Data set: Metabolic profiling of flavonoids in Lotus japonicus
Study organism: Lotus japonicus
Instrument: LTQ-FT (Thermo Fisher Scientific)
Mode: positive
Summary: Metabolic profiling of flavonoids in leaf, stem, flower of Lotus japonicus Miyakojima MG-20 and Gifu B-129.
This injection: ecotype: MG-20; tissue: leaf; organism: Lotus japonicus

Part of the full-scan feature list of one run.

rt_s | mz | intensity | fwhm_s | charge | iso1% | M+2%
1603 | 562.3333 | 1.6e4 | 98 | - | - | -
1605 | 610.2714 | 5.0e4 | 3 | - | - | -
1605 | 741.2230 | 5.9e4 | 8 | 1 | 31 | -
1605 | 376.0378 | 5.0e4 | 7 | - | - | -
1606 | 763.2049 | 1.5e4 | 8 | - | - | -
1607 | 1142.6585 | 1.5e4 | 14 | - | - | -
1607 | 266.2324 | 3.1e4 | 6 | - | - | -
1609 | 378.0348 | 5.0e4 | 5 | - | - | -
1609 | 540.6126 | 1.9e4 | 3 | - | - | -
1609 | 271.1875 | 1.3e4 | 6 | - | - | -
1610 | 260.1143 | 5.5e4 | 3 | - | - | -
1611 | 609.2684 | 1.7e4 | 5 | - | - | -
1612 | 266.2324 | 2.7e4 | 5 | - | - | -
1612 | 559.3619 | 1.5e4 | 59 | - | - | -
1612 | 815.9904 | 1.4e4 | 16 | - | - | -
1612 | 1141.6158 | 2.8e4 | 4 | - | - | -
1613 | 249.2058 | 3.5e4 | 4 | - | - | -
1614 | 378.0349 | 5.3e4 | 8 | - | - | -
1615 | 550.8480 | 1.9e4 | 12 | - | - | -
1615 | 811.3881 | 2.2e4 | 2 | - | - | -
1616 | 1120.7277 | 3.6e4 | 126 | - | - | -
1616 | 411.1988 | 1.6e4 | 3 | - | - | -
1618 | 260.1149 | 6.9e4 | 3 | - | - | -
1618 | 249.2059 | 3.7e4 | 12 | - | - | -
1619 | 376.0379 | 6.1e4 | 31 | - | - | -
1619 | 271.1878 | 1.7e4 | 8 | - | - | -
1619 | 609.2685 | 1.6e4 | 7 | - | - | -
1620 | 810.3934 | 7.7e4 | 4 | - | - | -
1624 | 763.2054 | 4.3e4 | 7 | 1 | 46 | -
1624 | 370.6122 | 1.5e4 | 8 | - | - | -
1625 | 779.1785 | 1.3e4 | 6 | - | - | -
1627 | 271.1878 | 2.2e4 | 4 | - | - | -
1629 | 249.2058 | 3.8e4 | 8 | - | - | -
1632 | 266.2324 | 3.1e4 | 8 | - | - | -
1633 | 1141.6148 | 1.6e4 | 2 | - | - | -
1633 | 271.1876 | 1.9e4 | 6 | - | - | -
1635 | 1140.6105 | 2.3e4 | 3 | - | - | -
1636 | 380.0338 | 5.1e4 | 3 | - | - | -
1636 | 1118.6796 | 1.3e4 | 8 | - | - | -
1637 | 1126.6303 | 2.6e4 | 5 | - | - | -
1637 | 266.2323 | 3.1e4 | 5 | - | - | -
1638 | 344.1350 | 4.7e4 | 3 | - | - | -
1638 | 378.0348 | 5.1e4 | 7 | - | - | -
1639 | 610.2726 | 6.3e4 | 4 | - | - | -
1639 | 249.2059 | 3.5e4 | 11 | 1 | 21 | -
1640 | 271.1876 | 2.2e4 | 4 | - | - | -
1640 | 550.8480 | 1.7e4 | 12 | - | - | -
1641 | 260.1116 | 4.9e4 | 3 | - | - | -
1642 | 376.0378 | 5.8e4 | 6 | - | - | -
1642 | 266.2324 | 2.7e4 | 9 | - | - | -
1643 | 377.0396 | 4.3e4 | 3 | - | - | -
1645 | 271.1877 | 1.9e4 | 4 | - | - | -
1645 | 363.1391 | 1.4e4 | 7 | - | - | -
1648 | 271.1878 | 1.9e4 | 5 | - | - | -
1648 | 540.6121 | 1.3e4 | 10 | 3 | 66 | -
1648 | 363.1397 | 2.6e4 | 8 | - | - | -
1648 | 346.1130 | 1.6e4 | 8 | - | - | -
1649 | 376.0378 | 5.4e4 | 8 | - | - | -
1649 | 597.1810 | 4.6e4 | 10 | 1 | 20 | -
1649 | 1118.6790 | 1.3e4 | 4 | - | - | -
1651 | 1140.6085 | 4.9e4 | 4 | - | - | -
1652 | 271.1876 | 1.9e4 | 6 | - | - | -
1652 | 550.8479 | 1.6e4 | 8 | - | - | -
1653 | 810.3864 | 5.8e4 | 3 | - | - | -
1653 | 346.1135 | 4.2e4 | 2 | - | - | -
1653 | 611.1603 | 4.8e4 | 8 | 1 | 29 | -
1654 | 266.2323 | 3.3e4 | 8 | - | - | -
1654 | 562.8431 | 1.3e4 | 9 | - | - | -
1656 | 249.2058 | 3.8e4 | 17 | - | - | -
1656 | 550.8481 | 1.7e4 | 15 | - | - | -
1656 | 403.1953 | 1.5e4 | 5 | - | - | -
1658 | 378.0349 | 5.5e4 | 22 | - | - | -
1658 | 403.1960 | 2.0e4 | 6 | - | - | -
1661 | 919.2705 | 7.7e4 | 8 | 1 | 43 | 13
1661 | 377.0402 | 5.5e4 | 3 | - | - | -
1662 | 266.2324 | 3.3e4 | 12 | - | - | -
1662 | 773.2132 | 1.8e4 | 8 | - | - | -
1662 | 941.2529 | 1.7e4 | 8 | - | - | -
1663 | 440.1493 | 1.4e4 | 7 | - | - | -
1664 | 376.0379 | 5.4e4 | 13 | - | - | -
1666 | 540.9479 | 3.7e4 | 4 | - | - | -
1668 | 271.1878 | 2.2e4 | 10 | - | - | -
1671 | 264.1438 | 1.4e4 | 4 | - | - | -
1672 | 1102.6583 | 1.4e4 | 13 | - | - | -
1673 | 378.0349 | 6.0e4 | 11 | - | - | -
1673 | 561.8317 | 2.3e4 | 111 | - | - | -
1674 | 376.0378 | 5.5e4 | 11 | - | - | -
1674 | 611.2868 | 1.5e4 | 8 | - | - | -
1674 | 1118.6792 | 1.4e4 | 6 | - | - | -
1675 | 550.8482 | 1.7e4 | 50 | - | - | -
1675 | 1139.6114 | 7.8e4 | 5 | - | - | -
1676 | 266.2323 | 3.0e4 | 8 | - | - | -
1677 | 264.1439 | 2.2e4 | 4 | - | - | -
1677 | 562.3334 | 1.8e4 | 96 | - | - | -
1678 | 818.9155 | 1.3e4 | 4 | - | - | -
1679 | 249.2058 | 3.3e4 | 6 | - | - | -
1679 | 570.8275 | 1.3e4 | 14 | - | - | -
1679 | 1126.6434 | 2.6e4 | 2 | - | - | -
1681 | 913.2603 | 1.7e4 | 7 | - | - | -
1681 | 389.2166 | 1.4e4 | 8 | - | - | -
1682 | 1119.6906 | 3.4e4 | 2 | - | - | -
1684 | 249.2058 | 3.7e4 | 6 | - | - | -
1685 | 914.2492 | 1.7e4 | 8 | 1 | 36 | -
1686 | 610.2703 | 5.4e4 | 4 | - | - | -
1686 | 551.3413 | 2.0e4 | 3 | - | - | -
1686 | 816.9639 | 1.4e4 | 4 | - | - | -
1686 | 1008.9421 | 2.1e4 | 4 | - | - | -
1686 | 1101.6548 | 2.0e4 | 24 | 1 | 77 | 26
1690 | 304.6405 | 1.4e4 | 20 | 2 | 31 | -
1691 | 249.2058 | 3.1e4 | 4 | - | - | -
1691 | 1142.6643 | 3.6e4 | 3 | - | - | -
1692 | 379.0372 | 4.5e4 | 4 | - | - | -
1692 | 1126.6468 | 4.1e4 | 5 | - | - | -
1694 | 376.0379 | 6.2e4 | 19 | - | - | -
1694 | 266.2324 | 3.6e4 | 16 | - | - | -
1694 | 804.2916 | 1.3e4 | 7 | - | - | -
1694 | 260.1105 | 5.6e4 | 3 | - | - | -
1695 | 1008.4956 | 7.9e4 | 5 | - | - | -
1695 | 757.2182 | 3.2e4 | 8 | - | - | -
1695 | 304.6403 | 1.4e4 | 8 | - | - | -
1696 | 264.1412 | 6.2e4 | 3 | - | - | -
1697 | 264.1440 | 2.1e4 | 5 | - | - | -
1698 | 287.1623 | 1.8e4 | 3 | - | - | -
1698 | 266.2324 | 3.1e4 | 4 | 1 | 19 | -
1698 | 271.1877 | 2.0e4 | 5 | - | - | -
1699 | 376.0379 | 5.7e4 | 12 | 1 | 19 | -
1699 | 380.0320 | 2.0e4 | 42 | - | - | -
1700 | 249.2059 | 3.7e4 | 20 | - | - | -
1701 | 378.0349 | 5.6e4 | 7 | - | - | -
1703 | 1295.9201 | 4.8e4 | 4 | - | - | -
1703 | 1008.3839 | 5.6e4 | 15 | 3 | 124 | -
1703 | 1134.0552 | 2.3e4 | 27 | - | - | -
1703 | 1009.2749 | 1.9e4 | 4 | - | - | -
1703 | 1301.7727 | 1.5e4 | 3 | - | - | -
1704 | 1301.4860 | 1.5e4 | 5 | - | - | -
1704 | 266.2324 | 3.2e4 | 7 | - | - | -
1704 | 271.1877 | 1.7e4 | 4 | - | - | -
1704 | 567.2786 | 1.4e4 | 7 | - | - | -
1705 | 1008.1619 | 1.9e4 | 4 | - | - | -
1706 | 1296.7783 | 9.0e4 | 27 | - | - | -
1706 | 471.6418 | 5.1e4 | 9 | 2 | 41 | -
1706 | 471.6360 | 2.7e4 | 8 | 2 | 41 | -
1706 | 1008.6081 | 9.3e4 | 23 | - | - | -
1706 | 374.8943 | 1.4e4 | 4 | - | - | -
1707 | 965.2628 | 2.4e4 | 7 | - | - | -
1707 | 567.3415 | 1.5e4 | 19 | - | - | -
1708 | 1301.7718 | 1.5e4 | 5 | - | - | -
1708 | 567.4046 | 1.3e4 | 28 | - | - | -
1708 | 1139.5575 | 6.4e4 | 3 | - | - | -
1709 | 271.1878 | 2.2e4 | 5 | - | - | -
1710 | 1296.2060 | 8.0e4 | 29 | 1 | 50 | -
1710 | 1134.1806 | 6.9e4 | 26 | - | - | -
1710 | 1008.9410 | 4.8e4 | 20 | - | - | -
1710 | 1009.1640 | 2.8e4 | 22 | - | - | -
1710 | 567.2794 | 1.5e4 | 14 | - | - | -
1710 | 1009.3835 | 3.0e4 | 5 | - | - | -
1711 | 1008.2727 | 3.4e4 | 20 | - | - | -
1711 | 1135.1813 | 6.0e4 | 14 | - | - | -
1711 | 271.1878 | 2.0e4 | 6 | - | - | -
1711 | 633.1425 | 1.3e4 | 5 | - | - | -
1712 | 1296.9213 | 7.4e4 | 32 | - | - | -
1712 | 611.1595 | 6.0e4 | 8 | 1 | 30 | -
1712 | 1296.0626 | 5.8e4 | 28 | - | - | -
1712 | 648.1760 | 1.4e4 | 24 | - | - | -
1713 | 1008.6862 | 5.5e4 | 3 | - | - | -
1713 | 845.2340 | 8.3e4 | 8 | 1 | 40 | 10
1713 | 1009.0522 | 3.3e4 | 38 | - | - | -
1713 | 380.0320 | 1.8e4 | 7 | - | - | -
1714 | 266.2324 | 3.1e4 | 5 | - | - | -
1714 | 867.2163 | 2.9e4 | 9 | 1 | 43 | -
1715 | 1297.0659 | 6.4e4 | 11 | - | - | -
1715 | 811.9183 | 1.9e4 | 6 | - | - | -
1716 | 260.1139 | 3.2e4 | 3 | - | - | -
1716 | 1008.8298 | 6.6e4 | 28 | - | - | -
1716 | 378.0350 | 5.6e4 | 9 | - | - | -
1716 | 540.6123 | 1.3e4 | 5 | - | - | -
1717 | 376.0380 | 6.5e4 | 17 | - | - | -
1718 | 1135.4341 | 1.6e4 | 8 | - | - | -
1718 | 304.6403 | 1.3e4 | 16 | - | - | -
1719 | 1297.3466 | 5.1e4 | 4 | - | - | -
1719 | 1008.1614 | 1.4e4 | 7 | - | - | -
1719 | 1008.5824 | 4.5e4 | 4 | - | - | -
1719 | 1330.4937 | 3.9e4 | 3 | - | - | -
1720 | 856.2866 | 4.4e4 | 8 | 1 | 43 | -
1720 | 249.2059 | 4.0e4 | 4 | - | - | -
1720 | 266.2324 | 2.9e4 | 5 | - | - | -
1720 | 380.0321 | 2.0e4 | 19 | - | - | -
1721 | 1164.9412 | 1.9e4 | 12 | - | - | -
1722 | 1164.6903 | 2.6e4 | 8 | - | - | -
1722 | 1330.9313 | 2.2e4 | 14 | - | - | -
1722 | 423.1798 | 1.6e4 | 8 | - | - | -
1723 | 1164.4395 | 2.1e4 | 14 | - | - | -
1723 | 1331.0730 | 1.9e4 | 9 | - | - | -
1723 | 1164.8150 | 1.6e4 | 6 | - | - | -
1723 | 380.0757 | 8.5e4 | 3 | - | - | -
1724 | 445.1613 | 1.5e4 | 8 | - | - | -
1724 | 500.1073 | 1.3e4 | 7 | - | - | -
1724 | 1135.3108 | 5.1e4 | 3 | - | - | -
1725 | 260.1118 | 4.7e4 | 3 | - | - | -
1726 | 638.1497 | 7.6e4 | 7 | 2 | 63 | -
